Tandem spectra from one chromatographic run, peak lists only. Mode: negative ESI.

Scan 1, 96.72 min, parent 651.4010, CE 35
MEDIUM (10-40%): 634.9052,605.7267,591.7486,590.7313,589.6991,454.4570,453.0626,414.3649,256.2694
STRONG (above 40% of base peak): 633.7042,608.5148,592.6320,255.2903,215.2600

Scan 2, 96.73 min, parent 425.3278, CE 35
WEAK (below 10%): 383.1954,367.3619,365.2536
MEDIUM (10-40%): 389.3965,381.4369,379.3720
STRONG (above 40% of base peak): 407.3086,363.3689

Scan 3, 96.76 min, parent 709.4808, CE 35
WEAK (below 10%): 691.5115,448.2375
MEDIUM (10-40%): 447.2226
STRONG (above 40% of base peak): 280.3284,279.2111

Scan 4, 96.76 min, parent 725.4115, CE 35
WEAK (below 10%): 707.1376,682.4771,667.7922,665.3769,664.3432,564.5766,538.9601,529.6055,413.3190
MEDIUM (10-40%): 709.0757,707.9592,679.5224,277.2242
STRONG (above 40% of base peak): 680.3176

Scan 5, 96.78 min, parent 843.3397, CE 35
WEAK (below 10%): 823.1053,809.0997,802.7025,697.3405,503.4091,443.3299,341.0003,256.2210
MEDIUM (10-40%): 825.3472,799.4980,653.1424,635.3073,487.1484
STRONG (above 40% of base peak): 667.2919

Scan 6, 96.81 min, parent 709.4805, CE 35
WEAK (below 10%): 691.8677,691.0334,448.3568,447.4039
STRONG (above 40% of base peak): 280.3397,279.2617

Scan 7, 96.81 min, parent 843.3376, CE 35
MEDIUM (10-40%): 798.8266,559.2297,473.2200,443.1684,363.0365,351.2224,340.0932,306.2137,267.2506
STRONG (above 40% of base peak): 667.3452,653.1544,635.1982,487.3596,355.1246

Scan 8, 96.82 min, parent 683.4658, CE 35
WEAK (below 10%): 666.5317,655.4672,639.6644,637.2571,625.4600,623.7188,622.9178
MEDIUM (10-40%): 665.5602,664.6207,423.3141,279.2933,253.2529
STRONG (above 40% of base peak): 277.2754,255.2649

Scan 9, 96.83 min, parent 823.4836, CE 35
MEDIUM (10-40%): 795.9304,787.7180,786.8898,763.2947,734.4680,709.2799,692.7336,579.3892,565.6386,491.4193
STRONG (above 40% of base peak): 805.3054,790.3074,778.9977,777.4948

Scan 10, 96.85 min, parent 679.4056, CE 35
WEAK (below 10%): 660.6628,634.7181,633.4675,447.3312,429.3176,253.1071,249.2975
MEDIUM (10-40%): 661.6202,635.4228,513.0627,419.1534,401.3297,211.1942
STRONG (above 40% of base peak): 277.2506

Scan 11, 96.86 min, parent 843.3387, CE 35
WEAK (below 10%): 823.9421,797.5756,321.3855,307.2108,297.1953
MEDIUM (10-40%): 824.9553,653.0839,635.2609,589.1479,443.3169,413.4684
STRONG (above 40% of base peak): 799.3428,667.2104,487.3625

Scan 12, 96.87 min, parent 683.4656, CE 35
WEAK (below 10%): 664.5739,639.7575,638.5536,623.4143,590.7499,529.3800,415.3730,343.2039,341.2678
MEDIUM (10-40%): 665.6912,423.3351,279.2500,253.3167
STRONG (above 40% of base peak): 277.3170

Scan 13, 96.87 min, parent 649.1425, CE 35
WEAK (below 10%): 604.5464,591.4734,589.5008,585.7741,572.1021,569.1240,565.2982,553.5307
MEDIUM (10-40%): 631.6260,630.9756,603.7917,587.5854,581.3547
STRONG (above 40% of base peak): 605.3392

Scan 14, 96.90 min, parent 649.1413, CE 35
WEAK (below 10%): 630.3994,629.4576,626.8022,613.0521,593.4938,589.4598,588.7903,565.0760,551.1774,433.1266
MEDIUM (10-40%): 631.4247,603.7197,587.7300
STRONG (above 40% of base peak): 605.2582

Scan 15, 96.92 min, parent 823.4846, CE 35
MEDIUM (10-40%): 763.3195,739.0768,625.8461,611.3248,585.3444,491.4969
STRONG (above 40% of base peak): 806.2039,805.3902,791.0100,787.6230,779.3757,777.1127,776.0256,695.0650

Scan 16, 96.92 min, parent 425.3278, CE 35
MEDIUM (10-40%): 389.3831,379.3925
STRONG (above 40% of base peak): 407.3974,363.4040

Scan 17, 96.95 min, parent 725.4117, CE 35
WEAK (below 10%): 645.3393,578.3216,401.2822
MEDIUM (10-40%): 707.2252,706.0626,705.0024,695.5784,691.6774,681.4659,665.6163,664.7489,495.2806,279.2297
STRONG (above 40% of base peak): 679.1572

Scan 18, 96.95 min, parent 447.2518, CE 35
WEAK (below 10%): 184.9937
MEDIUM (10-40%): 279.2223
STRONG (above 40% of base peak): 280.2898

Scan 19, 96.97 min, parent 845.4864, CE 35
WEAK (below 10%): 681.4207,535.5820
MEDIUM (10-40%): 780.9363,553.4872
STRONG (above 40% of base peak): 699.3904

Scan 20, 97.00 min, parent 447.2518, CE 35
STRONG (above 40% of base peak): 279.2613

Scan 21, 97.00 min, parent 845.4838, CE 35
WEAK (below 10%): 681.4099,535.5909
MEDIUM (10-40%): 780.9706,553.5202
STRONG (above 40% of base peak): 699.4847

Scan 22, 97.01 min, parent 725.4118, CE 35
WEAK (below 10%): 595.6567,578.7859,395.0845,333.0648
MEDIUM (10-40%): 707.6481,706.7248,704.9730,697.4747,689.6230,681.1336,667.5445,664.8480,279.1386
STRONG (above 40% of base peak): 679.1295

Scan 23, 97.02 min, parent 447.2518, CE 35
MEDIUM (10-40%): 279.2294
STRONG (above 40% of base peak): 280.2785

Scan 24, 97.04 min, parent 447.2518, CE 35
STRONG (above 40% of base peak): 279.2022

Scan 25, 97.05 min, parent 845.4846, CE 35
WEAK (below 10%): 681.5225,535.5541
MEDIUM (10-40%): 780.9413,553.4892
STRONG (above 40% of base peak): 699.5522

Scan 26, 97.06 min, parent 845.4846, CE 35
WEAK (below 10%): 781.9628,682.4752,553.4925,536.5570
MEDIUM (10-40%): 699.6373,554.4918
STRONG (above 40% of base peak): 700.5316

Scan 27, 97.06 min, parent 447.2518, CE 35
MEDIUM (10-40%): 431.2038
STRONG (above 40% of base peak): 280.2789

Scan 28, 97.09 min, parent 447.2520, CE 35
STRONG (above 40% of base peak): 279.2058

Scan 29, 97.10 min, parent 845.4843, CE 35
WEAK (below 10%): 682.4260,553.5234,536.5087
MEDIUM (10-40%): 699.4567,554.5159
STRONG (above 40% of base peak): 700.4826

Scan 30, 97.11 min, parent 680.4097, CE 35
MEDIUM (10-40%): 662.7092,634.3897,621.6567,620.6925,619.5814,514.2315,420.2335,281.0549,253.1684,211.1280
STRONG (above 40% of base peak): 661.6773,635.8987,278.3098,277.2515

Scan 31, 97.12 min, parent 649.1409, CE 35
WEAK (below 10%): 630.5378,594.3688,593.6381,587.8761,568.4033,421.4280
MEDIUM (10-40%): 631.5819
STRONG (above 40% of base peak): 605.2103

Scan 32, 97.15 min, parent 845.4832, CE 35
WEAK (below 10%): 781.9836,682.5433,553.5224
MEDIUM (10-40%): 699.4572,554.5605
STRONG (above 40% of base peak): 700.4651

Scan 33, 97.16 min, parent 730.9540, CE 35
MEDIUM (10-40%): 694.1890,654.7289,279.0965
STRONG (above 40% of base peak): 715.3544,713.5811,687.7075,686.6295,530.9855,431.0109,419.1387,381.1156,331.0601,318.9830,280.8694

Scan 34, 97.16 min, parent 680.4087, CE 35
MEDIUM (10-40%): 636.5704,617.4272,536.9794,480.9573,419.1204,402.1486,401.3196,253.1459,211.1945
STRONG (above 40% of base peak): 662.3238,661.4236,635.9171,278.3113,277.3468

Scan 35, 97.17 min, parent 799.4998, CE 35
WEAK (below 10%): 781.4942,755.8638,755.1758,725.3825,715.0593,707.5734,311.2461
MEDIUM (10-40%): 431.2404
STRONG (above 40% of base peak): 505.4172,487.3501,413.3821

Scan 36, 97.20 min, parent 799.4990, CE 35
WEAK (below 10%): 725.4501,345.2523,311.3725
MEDIUM (10-40%): 431.4401,413.3584
STRONG (above 40% of base peak): 505.4093,487.4244

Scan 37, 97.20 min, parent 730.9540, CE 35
MEDIUM (10-40%): 715.6290,712.2755,707.5847,530.9005,482.0536,467.3309
STRONG (above 40% of base peak): 713.5527,687.7332,686.6456,684.3589,672.7079,380.9213,331.1159,281.1295

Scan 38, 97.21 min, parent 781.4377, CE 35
WEAK (below 10%): 763.6675,717.3411,673.6121,531.0073,513.2227,475.4178
MEDIUM (10-40%): 762.6276,457.4006,277.2458
STRONG (above 40% of base peak): 735.4548

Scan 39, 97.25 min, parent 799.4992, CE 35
WEAK (below 10%): 753.4556,731.9312,311.1898
MEDIUM (10-40%): 431.4013
STRONG (above 40% of base peak): 505.3611,487.3149,413.3331

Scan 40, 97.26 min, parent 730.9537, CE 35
MEDIUM (10-40%): 713.9576,541.1719
STRONG (above 40% of base peak): 713.3199,712.4471,687.5693,685.7886,684.6794,683.9538,481.1168,380.9800,344.2695,331.0769,281.0259,268.9203

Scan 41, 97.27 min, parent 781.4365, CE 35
WEAK (below 10%): 762.5137,717.4023,701.9030,690.0512,513.2342,475.4314,457.2086,431.1354,331.0163,277.3192
MEDIUM (10-40%): 763.5860
STRONG (above 40% of base peak): 735.4574

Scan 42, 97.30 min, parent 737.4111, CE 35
WEAK (below 10%): 718.9204,677.2277,674.3135,669.7934,663.6352,649.6926,625.4443,608.5895,513.1180,475.4412
MEDIUM (10-40%): 719.7089,277.3470
STRONG (above 40% of base peak): 691.2084

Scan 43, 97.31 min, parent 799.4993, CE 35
WEAK (below 10%): 781.2811,726.4733,725.6577,528.1924,430.8496,311.0242
MEDIUM (10-40%): 432.4250,431.5141,414.4025,413.3268
STRONG (above 40% of base peak): 506.3540,505.3152,488.3819,487.3462

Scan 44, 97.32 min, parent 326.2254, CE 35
WEAK (below 10%): 197.2495
MEDIUM (10-40%): 326.2229,308.2842,307.2809,282.3371,257.2198,242.1344,199.0319,189.1511,185.0152,184.0880,174.1127
STRONG (above 40% of base peak): 183.0208,135.0242

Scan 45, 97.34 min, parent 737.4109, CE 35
WEAK (below 10%): 719.8466,701.2411,693.3306,679.5991,677.3801,635.7462,576.8798,512.9184,437.2933,279.0789
MEDIUM (10-40%): 718.9708,690.5214,277.2877
STRONG (above 40% of base peak): 691.2692

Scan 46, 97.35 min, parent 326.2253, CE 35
WEAK (below 10%): 264.7940,239.1593,176.0437,175.0378
MEDIUM (10-40%): 307.2841,282.2973,257.2760,242.0741,189.2103,184.9729,184.0185,174.1854
STRONG (above 40% of base peak): 183.0679,134.9613

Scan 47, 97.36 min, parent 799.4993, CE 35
WEAK (below 10%): 754.3226,350.0131,268.8309
MEDIUM (10-40%): 756.0133,708.0813,432.4793,431.3472,311.2432
STRONG (above 40% of base peak): 506.3801,505.2162,488.2975,487.3345,414.2815,413.3451

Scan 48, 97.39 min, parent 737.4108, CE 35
WEAK (below 10%): 719.5815,718.6015,677.4562,674.5739
MEDIUM (10-40%): 277.2194
STRONG (above 40% of base peak): 691.2599

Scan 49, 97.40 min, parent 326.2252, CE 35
WEAK (below 10%): 258.2460,202.1387
MEDIUM (10-40%): 308.3198,282.3054,281.2315,257.1438,242.1964,189.1271,185.0763,183.9699,175.1378,174.0506
STRONG (above 40% of base peak): 182.9838,135.0405

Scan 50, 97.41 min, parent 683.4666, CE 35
WEAK (below 10%): 664.6617,649.6238,639.1917,637.1259,624.5614,623.5837,621.6234,423.1971,421.3984,341.1308
MEDIUM (10-40%): 665.6879,279.2248
STRONG (above 40% of base peak): 277.2968,255.2548

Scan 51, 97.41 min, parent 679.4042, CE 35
MEDIUM (10-40%): 643.5184,633.6994,632.9510,617.6197,447.0716,429.1595,419.1875,415.3364,249.1001,211.1448
STRONG (above 40% of base peak): 661.5516,660.7827,635.1114,277.2413

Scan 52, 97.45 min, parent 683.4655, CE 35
WEAK (below 10%): 639.6624,639.0313,603.3809,594.8079,549.1804,424.3450,421.3252,411.4169,253.2286
MEDIUM (10-40%): 665.1736,423.2778,279.2809
STRONG (above 40% of base peak): 277.2534,255.3103

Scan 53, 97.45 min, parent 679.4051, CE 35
MEDIUM (10-40%): 660.5792,621.5839,619.6140,617.9468,605.1120,590.6424,447.1592,401.2567,253.0334,211.1801
STRONG (above 40% of base peak): 661.5930,635.1340,633.2410,277.2638

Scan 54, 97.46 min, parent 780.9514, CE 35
WEAK (below 10%): 737.2167,722.6498,713.4284,478.1008
MEDIUM (10-40%): 763.5280,721.3804,705.5684,702.2433,631.2766,608.3687,494.4814,441.5401,381.2331
STRONG (above 40% of base peak): 762.5814

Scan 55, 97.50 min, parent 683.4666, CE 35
WEAK (below 10%): 666.6940,664.5765,647.5705,637.3996,609.3218,595.3022,475.4310,461.7920,253.2685
MEDIUM (10-40%): 665.5245,639.0644,423.2761,279.2852
STRONG (above 40% of base peak): 277.2971

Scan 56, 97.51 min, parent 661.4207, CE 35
WEAK (below 10%): 645.6122,643.9026,640.9662,617.6570,614.9653,573.3040,269.1274
MEDIUM (10-40%): 643.2888,625.5732,617.0101,602.0456,477.2368
STRONG (above 40% of base peak): 279.2680,201.1770

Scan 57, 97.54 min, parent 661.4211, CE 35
WEAK (below 10%): 557.7463,311.1656
MEDIUM (10-40%): 643.7849,643.1652,641.1475,617.7348,616.8848,615.1555,601.4233,593.0125,402.1876
STRONG (above 40% of base peak): 477.3714,279.3358,201.2222

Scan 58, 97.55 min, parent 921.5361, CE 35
WEAK (below 10%): 903.1068,757.3217,507.3948,505.4518,489.4894,433.3246,413.4730
STRONG (above 40% of base peak): 775.5219

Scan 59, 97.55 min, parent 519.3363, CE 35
WEAK (below 10%): 476.2723,457.4500,265.0648
MEDIUM (10-40%): 504.4535,503.3710,502.4219,475.3748
STRONG (above 40% of base peak): 501.3577

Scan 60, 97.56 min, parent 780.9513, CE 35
WEAK (below 10%): 737.3688,712.1221,694.6043,634.8857,557.3520,495.2379,491.1727,421.3513,281.2829,269.0247
MEDIUM (10-40%): 763.7704,763.1492,319.2296
STRONG (above 40% of base peak): 762.5222

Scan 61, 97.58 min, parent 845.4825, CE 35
WEAK (below 10%): 781.0301,681.4912,535.5172
MEDIUM (10-40%): 553.4747
STRONG (above 40% of base peak): 699.4645

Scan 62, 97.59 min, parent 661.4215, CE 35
WEAK (below 10%): 641.2080,621.0977,617.0638,601.1967,573.5018,533.2463
MEDIUM (10-40%): 625.5132,615.2054,599.4600,399.2162
STRONG (above 40% of base peak): 643.4358,617.6777,477.2864,201.1573

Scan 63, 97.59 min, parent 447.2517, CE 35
WEAK (below 10%): 431.3442
MEDIUM (10-40%): 279.2267
STRONG (above 40% of base peak): 280.2935

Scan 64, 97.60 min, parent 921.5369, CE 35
WEAK (below 10%): 757.5000,550.3224,505.4746,489.3085,487.3267,433.2437,415.4186,413.3012
MEDIUM (10-40%): 507.3814
STRONG (above 40% of base peak): 775.5106

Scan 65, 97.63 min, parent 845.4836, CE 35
WEAK (below 10%): 780.9064,681.4827,535.4632
MEDIUM (10-40%): 553.5796
STRONG (above 40% of base peak): 699.4113

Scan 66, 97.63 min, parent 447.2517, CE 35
STRONG (above 40% of base peak): 279.2581

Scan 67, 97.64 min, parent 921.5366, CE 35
WEAK (below 10%): 757.4197,507.3159,505.2949,489.4071,487.3906,433.5170,431.4284
STRONG (above 40% of base peak): 775.4940

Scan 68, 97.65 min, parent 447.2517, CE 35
MEDIUM (10-40%): 279.2262
STRONG (above 40% of base peak): 280.3351

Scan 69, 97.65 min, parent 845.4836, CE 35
WEAK (below 10%): 829.5469,699.4207,683.4871,682.6190,555.7203,553.4033,537.5668
MEDIUM (10-40%): 554.5607
STRONG (above 40% of base peak): 701.5081,700.5448

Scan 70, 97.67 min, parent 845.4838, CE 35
WEAK (below 10%): 681.5592,535.4518
MEDIUM (10-40%): 553.4354
STRONG (above 40% of base peak): 699.4529

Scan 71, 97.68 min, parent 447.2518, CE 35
STRONG (above 40% of base peak): 279.2550

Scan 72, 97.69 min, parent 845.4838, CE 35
WEAK (below 10%): 682.4758,553.4533,536.5643
MEDIUM (10-40%): 699.4844,554.5333
STRONG (above 40% of base peak): 700.4578

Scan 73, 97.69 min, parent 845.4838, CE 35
WEAK (below 10%): 829.3792,683.0804,555.5429,536.5775,535.9128
MEDIUM (10-40%): 700.6053,699.7377,554.6783
STRONG (above 40% of base peak): 701.5324

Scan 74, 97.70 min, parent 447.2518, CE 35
WEAK (below 10%): 431.4601
MEDIUM (10-40%): 279.2330
STRONG (above 40% of base peak): 280.2269

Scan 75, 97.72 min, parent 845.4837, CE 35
WEAK (below 10%): 682.5240,536.5492
MEDIUM (10-40%): 554.5610,553.4305
STRONG (above 40% of base peak): 700.4628,699.6061

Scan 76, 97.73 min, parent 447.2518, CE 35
STRONG (above 40% of base peak): 279.1985

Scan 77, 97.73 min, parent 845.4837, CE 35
WEAK (below 10%): 683.4309,682.7404,553.6949,537.5097,536.6599
MEDIUM (10-40%): 699.7170,555.5116,554.5699
STRONG (above 40% of base peak): 701.5206,700.6897

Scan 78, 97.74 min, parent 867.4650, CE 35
WEAK (below 10%): 722.4416,575.4340,557.4495
MEDIUM (10-40%): 703.4507
STRONG (above 40% of base peak): 721.4355

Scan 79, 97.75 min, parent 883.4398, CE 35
WEAK (below 10%): 865.3853,591.2958,573.4833
MEDIUM (10-40%): 719.5455
STRONG (above 40% of base peak): 737.4134

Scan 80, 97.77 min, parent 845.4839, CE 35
WEAK (below 10%): 682.5064,553.3868,536.5043
MEDIUM (10-40%): 554.4132
STRONG (above 40% of base peak): 700.5034,699.6607

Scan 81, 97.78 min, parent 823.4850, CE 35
MEDIUM (10-40%): 776.6376,763.4402,749.5709,667.2290,588.7906,469.6669,461.1950,451.2249
STRONG (above 40% of base peak): 805.6140,804.5675,787.5204,786.3511,778.9171,565.4106

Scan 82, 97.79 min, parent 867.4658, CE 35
WEAK (below 10%): 722.4056,575.3893,557.5599
MEDIUM (10-40%): 703.5110
STRONG (above 40% of base peak): 721.4444

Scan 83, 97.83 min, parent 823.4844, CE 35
MEDIUM (10-40%): 804.2841,788.6511,778.9496,777.0316,753.7787,695.1933,579.4083,475.4041,421.1753,404.9950,281.0598
STRONG (above 40% of base peak): 805.4542,787.6359,763.2212

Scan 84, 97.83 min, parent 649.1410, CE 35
WEAK (below 10%): 630.8460,629.8211,621.7159,594.5787,591.7258,589.0836,563.0294,493.2565,279.1006
MEDIUM (10-40%): 631.6046,605.8327,603.6274,587.8719
STRONG (above 40% of base peak): 605.0685

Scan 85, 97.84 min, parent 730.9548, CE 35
MEDIUM (10-40%): 710.9044,684.8303,662.2853,582.7164,581.0700,531.2093,431.1958,380.7925,281.2229,276.1695,231.0844
STRONG (above 40% of base peak): 713.4390,480.7244,330.9210

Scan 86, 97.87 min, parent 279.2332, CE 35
WEAK (below 10%): 259.2237,243.1284,237.0687,232.9951
MEDIUM (10-40%): 235.1084
STRONG (above 40% of base peak): 261.2117

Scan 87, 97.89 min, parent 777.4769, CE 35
MEDIUM (10-40%): 758.8149,731.5312,717.8047,693.0377,593.6139,522.5186,253.1887,249.2970
STRONG (above 40% of base peak): 759.7679,732.8128,713.2906,709.4608,527.3380,291.2350

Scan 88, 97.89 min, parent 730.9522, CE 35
MEDIUM (10-40%): 714.6790,713.9542,692.5950,686.2892,683.8220,647.0222,629.3769,580.9675,531.1608,368.8460,219.0654
STRONG (above 40% of base peak): 713.1920,687.4496,281.1058

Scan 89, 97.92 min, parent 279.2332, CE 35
WEAK (below 10%): 259.0836,237.9841,235.0631,207.0928,177.0203
STRONG (above 40% of base peak): 261.2239

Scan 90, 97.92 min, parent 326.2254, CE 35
WEAK (below 10%): 261.7108,202.2441
MEDIUM (10-40%): 309.3147,308.2235,307.2955,282.2226,242.2827,189.0613,184.9803,184.1167,175.1852,174.0270
STRONG (above 40% of base peak): 183.0318,135.0652

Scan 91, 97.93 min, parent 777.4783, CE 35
MEDIUM (10-40%): 742.0001,733.8848,732.7914,731.7374,731.0164,715.6227,713.0473,703.2937,309.3382,249.1859
STRONG (above 40% of base peak): 759.6657,709.3309,527.3464,291.3615

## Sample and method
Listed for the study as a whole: Petroselinum crispum, blank sample
Instrument: LTQ-FT (Thermo Fisher Scientific)
This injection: cultivar: Paramount; treatment: greenhouse grown, 15N labeled; organism: Petroselinum crispum
Study: LC-MS analysis of parsley
Accession: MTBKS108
